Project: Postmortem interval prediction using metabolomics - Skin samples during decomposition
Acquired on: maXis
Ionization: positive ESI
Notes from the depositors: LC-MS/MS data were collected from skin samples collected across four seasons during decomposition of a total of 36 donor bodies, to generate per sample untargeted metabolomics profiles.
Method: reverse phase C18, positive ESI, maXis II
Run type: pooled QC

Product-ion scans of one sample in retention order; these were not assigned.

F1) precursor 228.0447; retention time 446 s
90.979 100, 105.036 83, 178.008 54, 191.011 58, 201.083 46

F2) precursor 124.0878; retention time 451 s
123.090 6, 123.964 17, 124.043 9, 124.089 100

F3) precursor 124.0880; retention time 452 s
113.968 5, 124.086 100

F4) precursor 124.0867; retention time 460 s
105.948 7, 124.088 100

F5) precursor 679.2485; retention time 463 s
337.103 57, 338.107 17, 339.114 6, 365.134 100, 366.136 13

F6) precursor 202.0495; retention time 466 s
106.049 19, 115.985 7, 174.046 10, 177.974 10, 202.049 100

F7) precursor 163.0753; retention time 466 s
93.035 22, 106.042 28, 123.088 40, 144.968 23, 163.072 100

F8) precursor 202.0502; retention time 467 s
195.972 10, 202.046 100

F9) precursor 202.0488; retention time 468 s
171.950 11, 177.121 4, 202.047 100

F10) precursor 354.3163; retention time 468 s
117.073 15, 131.092 19, 145.100 13, 153.089 15, 183.095 14, 230.123 17, 233.078 11, 267.190 8, 312.791 8, 313.295 22, 326.158 11, 331.167 13, 331.230 12, 331.287 100, 332.208 15, 332.271 15, 332.308 19, 349.329 11

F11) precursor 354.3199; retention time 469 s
105.037 14, 113.080 15, 140.883 9, 145.106 15, 147.086 12, 210.910 13, 245.170 11, 251.268 11, 295.168 12, 295.223 13, 300.200 16, 313.239 16, 313.292 41, 319.059 12, 331.247 16, 331.306 100, 332.306 50, 333.296 20

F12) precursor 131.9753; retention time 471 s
113.970 15, 121.965 100, 127.927 22

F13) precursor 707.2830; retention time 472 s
216.919 5, 241.117 5, 243.106 11, 256.978 10, 337.059 5, 337.102 18, 338.100 6, 339.089 10, 339.195 8, 365.137 100, 366.058 5, 366.109 21, 366.148 12, 367.159 6, 418.241 6, 536.958 5, 607.773 5, 668.161 6

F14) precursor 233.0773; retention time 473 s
77.078 100, 215.012 49, 229.979 39

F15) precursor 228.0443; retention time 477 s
204.954 6, 211.112 5, 228.046 100

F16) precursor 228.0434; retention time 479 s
90.979 8, 188.982 17, 193.159 14, 200.974 11, 211.091 8, 228.047 100

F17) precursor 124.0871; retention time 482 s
113.965 10, 124.087 100

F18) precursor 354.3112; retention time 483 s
87.101 12, 121.061 16, 147.084 17, 197.212 10, 222.027 12, 253.288 10, 267.259 10, 312.975 13, 314.293 11, 331.259 23, 331.302 81, 331.921 10, 332.274 23, 332.315 13, 336.226 11, 349.284 9, 349.325 12, 354.313 100

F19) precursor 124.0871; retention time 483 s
105.956 3, 107.059 4, 124.089 100

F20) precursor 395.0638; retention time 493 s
111.080 19, 111.115 13, 255.048 21, 307.134 13, 337.089 74, 337.113 100, 337.228 15, 337.911 5, 337.958 5, 338.169 12, 339.079 16, 359.200 17, 377.327 13, 378.306 10, 379.310 17, 393.216 10

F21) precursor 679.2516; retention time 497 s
337.007 2, 337.104 63, 338.107 6, 365.135 100, 366.138 28, 367.132 4

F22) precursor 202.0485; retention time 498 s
80.941 100, 177.954 81, 185.071 17

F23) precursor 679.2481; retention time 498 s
337.008 2, 337.103 45, 338.107 8, 339.116 3, 365.135 100, 366.068 2, 366.141 20, 367.141 5

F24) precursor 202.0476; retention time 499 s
156.988 19, 159.947 15, 202.046 100

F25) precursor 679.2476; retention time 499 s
337.102 56, 338.104 12, 364.999 2, 365.134 100, 366.137 23, 367.143 4

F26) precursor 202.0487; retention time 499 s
155.950 10, 177.905 7, 177.958 16, 202.049 100

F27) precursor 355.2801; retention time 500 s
184.881 96, 189.041 42, 215.175 69, 240.077 42, 312.325 92, 314.101 27, 314.253 96, 317.249 35, 319.271 100, 331.275 83, 336.188 69, 353.279 79

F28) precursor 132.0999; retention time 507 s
120.888 8, 121.966 100, 122.039 7, 122.071 12, 123.963 32

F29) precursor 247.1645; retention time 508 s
80.950 24, 124.033 12, 124.088 84, 124.119 12, 125.090 24, 148.093 13, 206.108 8, 206.134 20, 210.126 15, 247.163 100

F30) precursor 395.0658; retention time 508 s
101.070 35, 176.024 25, 227.177 20, 242.842 11, 306.153 12, 337.048 20, 337.104 100, 361.351 20, 393.220 20, 393.281 17

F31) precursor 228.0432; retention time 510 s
105.034 5, 177.956 4, 186.109 4, 187.957 3, 194.111 5, 228.046 100

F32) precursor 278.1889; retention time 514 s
81.071 62, 191.083 55, 195.083 35, 205.100 30, 217.075 100, 234.139 28

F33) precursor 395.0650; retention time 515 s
172.087 10, 253.140 15, 321.228 10, 337.107 100, 338.111 17, 338.203 8, 338.903 10, 378.271 8, 378.335 8, 393.115 9, 393.212 11

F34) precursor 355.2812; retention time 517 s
217.059 17, 222.051 13, 310.316 17, 313.304 11, 331.282 7, 353.188 13, 353.267 17, 355.282 100

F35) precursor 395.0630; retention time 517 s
89.068 21, 162.910 10, 203.027 22, 271.230 10, 319.311 12, 329.000 5, 337.045 24, 337.100 100, 338.086 16, 338.115 13, 353.409 20, 357.210 21, 375.046 13, 393.273 23

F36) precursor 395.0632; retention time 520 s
133.086 15, 234.867 14, 277.926 15, 316.759 11, 337.107 100, 337.887 5, 338.105 42, 339.167 8, 348.946 11, 377.333 16, 380.348 18, 393.188 11, 393.297 14

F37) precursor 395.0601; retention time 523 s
123.860 7, 195.017 14, 215.966 13, 225.845 6, 261.155 13, 319.179 5, 336.952 12, 337.108 100, 338.104 10, 339.063 7, 361.173 12, 370.161 3, 378.339 11, 391.245 10, 393.214 9

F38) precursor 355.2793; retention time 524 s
77.003 32, 184.889 35, 217.081 20, 222.048 20, 256.115 19, 257.091 38, 283.098 19, 299.085 18, 303.005 14, 353.677 12, 355.279 100

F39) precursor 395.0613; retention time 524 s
171.092 17, 195.098 28, 195.123 12, 207.060 18, 218.070 17, 300.154 24, 329.010 12, 333.180 12, 334.775 6, 336.992 9, 337.050 17, 337.100 100, 339.111 7, 339.137 10, 377.340 24, 390.753 17, 393.150 12, 393.354 11

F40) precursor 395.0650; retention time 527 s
253.101 17, 312.319 16, 327.163 9, 337.005 6, 337.050 19, 337.095 100, 338.110 35, 393.206 29, 393.302 28

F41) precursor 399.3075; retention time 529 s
190.899 90, 198.868 76, 204.036 70, 209.156 62, 224.161 25, 225.092 82, 271.099 51, 274.828 54, 337.121 52, 338.044 32, 338.114 100, 340.219 49, 341.207 56, 361.167 68, 379.307 34, 397.255 73

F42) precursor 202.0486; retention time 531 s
87.033 22, 138.965 7, 141.091 11, 142.970 12, 202.048 100

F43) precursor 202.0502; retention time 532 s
142.029 14, 185.203 2, 187.967 10, 202.048 100

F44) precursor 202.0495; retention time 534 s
106.050 11, 114.029 9, 163.015 3, 167.976 9, 178.962 9, 183.040 9, 186.069 10, 202.050 100

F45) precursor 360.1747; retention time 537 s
148.934 6, 163.072 100, 164.077 4, 165.085 12, 167.994 3, 218.204 3, 343.132 5, 343.160 6

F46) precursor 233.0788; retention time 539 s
185.888 14, 233.080 100

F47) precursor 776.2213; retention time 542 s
267.000 35, 268.979 17, 269.001 19, 281.060 17, 299.036 23, 299.060 52, 300.059 22, 355.069 78, 357.064 23, 359.021 25, 371.096 100, 372.098 23, 373.102 22, 389.121 16, 416.039 20, 445.116 42, 519.145 18, 521.129 18

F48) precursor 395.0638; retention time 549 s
261.266 4, 265.858 6, 334.959 11, 336.981 6, 337.099 100, 338.098 26, 339.094 8, 339.327 4, 348.190 6, 393.201 9, 393.306 8

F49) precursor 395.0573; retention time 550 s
107.967 4, 158.939 6, 195.122 5, 230.999 9, 298.101 6, 311.087 2, 333.994 5, 337.008 4, 337.036 10, 337.106 100, 338.045 6, 338.102 19, 354.973 6, 356.004 3, 377.278 6, 377.315 6, 380.787 3, 393.174 7

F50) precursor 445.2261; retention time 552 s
179.066 39, 259.041 22, 277.054 30, 283.706 17, 287.094 23, 318.005 13, 319.175 26, 325.279 13, 329.095 21, 333.066 12, 337.046 19, 340.141 12, 344.155 14, 377.058 13, 404.944 16, 443.325 53, 443.364 14, 445.228 100

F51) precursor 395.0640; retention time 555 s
80.951 7, 225.090 11, 286.076 4, 337.106 100, 338.105 36

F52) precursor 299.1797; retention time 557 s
95.079 14, 162.043 17, 183.094 11, 183.154 16, 220.178 13, 262.087 6, 283.171 10, 292.899 14, 299.177 100

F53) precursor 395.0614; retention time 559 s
80.950 6, 97.064 5, 174.993 6, 195.091 5, 211.091 7, 218.907 12, 313.250 7, 325.028 7, 330.794 5, 337.032 7, 337.063 32, 337.103 100, 338.037 8, 338.081 5, 338.113 23, 355.050 7, 377.322 5, 378.354 6

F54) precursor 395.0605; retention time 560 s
213.032 6, 265.127 6, 321.123 9, 337.105 100, 338.106 12, 338.390 3, 338.751 2, 339.120 9, 339.906 5, 348.922 8, 352.139 6, 368.956 9, 377.326 19, 379.284 8, 393.193 6, 393.274 5

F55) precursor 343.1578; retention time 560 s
163.048 17, 163.076 100, 165.076 18, 196.975 17, 341.215 24, 341.325 16

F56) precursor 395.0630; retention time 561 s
190.004 11, 310.208 9, 337.032 12, 337.103 100, 337.714 5, 338.105 32, 357.277 4, 377.270 10, 377.322 16, 378.930 10, 393.167 7, 393.309 11, 393.376 10

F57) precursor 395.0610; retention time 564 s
184.101 6, 189.007 5, 207.132 6, 221.081 9, 323.144 8, 337.032 7, 337.100 100, 338.047 14, 338.085 9, 338.117 13, 338.795 4, 339.112 8, 378.310 7

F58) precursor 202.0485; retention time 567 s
99.913 5, 202.051 100

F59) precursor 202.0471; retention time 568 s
87.032 13, 156.039 8, 159.950 11, 161.088 9, 175.104 7, 196.046 9, 202.047 100

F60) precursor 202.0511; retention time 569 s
115.962 6, 151.079 5, 153.931 8, 174.045 9, 178.964 11, 179.989 10, 202.048 100

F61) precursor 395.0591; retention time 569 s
80.948 12, 82.941 9, 90.979 3, 206.900 10, 217.085 10, 335.167 6, 337.106 100, 338.009 9, 338.084 26, 338.111 58, 339.107 6, 367.201 6, 368.159 6, 372.217 14, 377.298 5, 377.330 8, 392.217 11, 393.231 14

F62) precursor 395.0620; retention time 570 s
226.948 6, 243.092 8, 268.961 9, 337.014 9, 337.105 100, 337.973 7, 338.059 11, 338.112 39, 338.379 4, 339.079 8, 339.111 9, 377.290 12, 377.309 12, 393.208 23, 393.276 9, 393.349 12

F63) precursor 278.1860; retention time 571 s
90.970 41, 105.067 100, 204.085 21, 217.067 26, 218.089 41, 241.031 50, 276.173 45

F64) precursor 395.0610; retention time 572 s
149.060 7, 195.128 5, 196.132 4, 337.029 13, 337.063 14, 337.106 100, 338.110 27, 348.117 6, 379.209 4, 393.313 5

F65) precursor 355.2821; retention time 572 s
108.041 9, 188.980 6, 190.160 13, 222.017 13, 237.029 7, 275.755 4, 288.771 5, 309.017 7, 312.167 6, 315.107 6, 337.228 10, 337.282 5, 339.226 8, 341.063 11, 353.196 7, 353.247 5, 355.283 100

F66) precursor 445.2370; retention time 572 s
132.104 55, 163.021 50, 217.070 48, 231.020 100, 233.104 50, 246.939 45, 259.009 71, 275.954 33, 334.101 48, 337.091 70, 343.156 79, 376.934 85, 388.973 49, 389.140 66, 400.737 38, 443.291 74, 443.329 60, 443.363 54

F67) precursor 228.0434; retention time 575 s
90.979 7, 154.984 7, 212.138 4, 228.044 100

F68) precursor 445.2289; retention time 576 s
167.050 18, 177.022 20, 179.063 7, 213.111 21, 259.042 19, 277.049 18, 277.114 12, 299.144 10, 315.086 7, 337.115 26, 387.001 5, 389.123 6, 389.177 19, 421.771 5, 443.202 13, 443.279 12, 443.333 18, 445.225 100

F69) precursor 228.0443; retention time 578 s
90.977 9, 105.030 7, 113.020 7, 151.106 6, 158.969 15, 186.986 4, 200.973 6, 209.178 4, 228.043 100

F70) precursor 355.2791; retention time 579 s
80.953 11, 91.051 9, 217.081 9, 222.062 14, 222.848 3, 223.057 12, 286.133 9, 304.225 8, 306.994 11, 339.159 8, 353.203 6, 355.284 100

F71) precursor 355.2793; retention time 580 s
90.976 14, 188.975 10, 222.057 20, 263.231 12, 330.977 9, 335.143 9, 335.343 16, 350.172 4, 353.250 10, 355.284 100

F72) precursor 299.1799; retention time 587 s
231.088 9, 235.050 20, 257.053 16, 264.112 14, 299.184 100

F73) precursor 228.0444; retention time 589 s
90.978 100, 105.040 44, 158.941 43, 158.961 46, 163.973 42

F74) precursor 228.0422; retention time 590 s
90.974 15, 113.030 11, 158.963 18, 163.963 6, 175.108 9, 199.040 5, 200.052 6, 200.948 4, 211.115 7, 228.044 100
